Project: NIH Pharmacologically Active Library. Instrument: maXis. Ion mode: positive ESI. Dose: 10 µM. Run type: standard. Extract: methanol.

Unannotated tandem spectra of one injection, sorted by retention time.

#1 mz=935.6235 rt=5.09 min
554.398:0.047;540.386:0.047;539.391:0.048;538.397:0.244;537.390:1.000;422.203:0.057;421.208:0.180;359.871:0.043;316.201:0.041

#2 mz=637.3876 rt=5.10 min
579.264:0.249;471.448:0.232;470.096:0.220;468.919:0.260;462.883:0.266;429.070:0.220;422.213:0.407;422.207:0.508;421.207:1.000;390.149:0.299;380.825:0.249;318.914:0.339;318.119:0.266;287.164:0.232;239.166:0.237;237.096:0.226;206.077:0.237;139.127:0.288

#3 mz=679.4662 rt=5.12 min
679.459:1.000;677.483:0.050;658.604:0.042;612.568:0.045;596.935:0.053;500.536:0.043;483.031:0.056;473.651:0.061;452.202:0.046;397.730:0.042;372.847:0.041;278.199:0.041;270.872:0.043;270.757:0.045;240.270:0.045;213.018:0.041;190.124:0.051;127.084:0.048

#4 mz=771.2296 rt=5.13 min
547.142:0.129;546.149:0.666;545.143:1.000;529.127:0.090;528.141:0.176;527.129:0.328;502.149:0.084;461.057:0.083;337.075:0.220;320.065:0.089;319.068:0.224;301.054:0.353;286.040:0.098;283.038:0.410;275.072:0.163;257.064:0.107;239.056:0.310;181.103:0.244

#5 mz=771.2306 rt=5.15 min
549.127:0.073;546.146:0.221;545.144:1.000;529.132:0.130;527.137:0.213;501.154:0.070;337.073:0.262;320.075:0.100;319.110:0.071;319.066:0.238;301.052:0.164;283.043:0.312;257.067:0.186;255.069:0.064;239.049:0.173;181.103:0.100;139.905:0.069;110.043:0.068

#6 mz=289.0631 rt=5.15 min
207.084:0.187;202.159:0.191;201.088:0.219;200.089:0.695;199.092:0.313;199.052:0.175;185.070:0.386;184.068:0.272;183.937:0.211;180.090:1.000;179.082:0.850;141.923:0.175;133.047:0.211;122.901:0.240;119.083:0.211;114.155:0.256;91.955:0.191;69.047:0.199

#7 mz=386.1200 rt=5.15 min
283.045:0.347;271.059:0.203;271.026:0.212;270.057:0.189;255.030:0.216;200.092:0.207;199.204:0.288;199.093:1.000;197.078:0.212;184.068:0.441;183.059:0.396;179.084:0.419;177.073:0.207;175.008:0.189;174.025:0.198;164.104:0.198;152.066:0.239;123.117:0.216

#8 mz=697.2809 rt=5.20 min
439.457:0.048;438.193:0.072;437.190:0.165;284.073:0.186;283.069:1.000;266.061:0.170;265.056:0.507;238.936:0.041;211.024:0.048;203.009:0.043;172.113:0.050;135.086:0.040;119.086:0.050;101.025:0.052

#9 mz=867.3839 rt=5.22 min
456.158:0.066;455.165:0.233;454.169:0.308;454.033:0.042;453.167:1.000;451.860:0.040;451.501:0.041;446.204:0.044;437.190:0.049;432.318:0.046;395.059:0.044;315.060:0.040;226.944:0.043

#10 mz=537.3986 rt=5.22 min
453.927:0.727;437.186:0.873;369.205:0.800;362.763:0.763;359.106:0.582;329.888:0.945;324.352:0.636;323.223:0.600;312.071:1.000;295.087:0.927;293.118:0.600;288.928:0.691;267.978:0.709;231.040:0.618;217.122:0.855;209.970:0.600;185.040:0.618;120.089:0.800

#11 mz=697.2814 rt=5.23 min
695.444:0.302;620.983:0.249;606.712:0.219;601.599:0.272;443.492:0.260;442.173:0.266;438.199:0.225;437.188:0.391;429.067:0.213;352.988:0.243;283.076:1.000;265.063:0.266;265.040:0.225;238.973:0.249;238.051:0.237;228.226:0.254;221.997:0.296;210.984:0.308

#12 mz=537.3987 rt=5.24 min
537.396:1.000;466.956:0.175;391.164:0.243;387.116:0.169;379.921:0.233;369.205:0.159;336.051:0.238;333.207:0.164;257.924:0.190;237.017:0.212;216.135:0.233;197.011:0.206;145.007:0.217;135.084:0.175;124.990:0.159;119.085:0.228;103.987:0.206;45.967:0.281
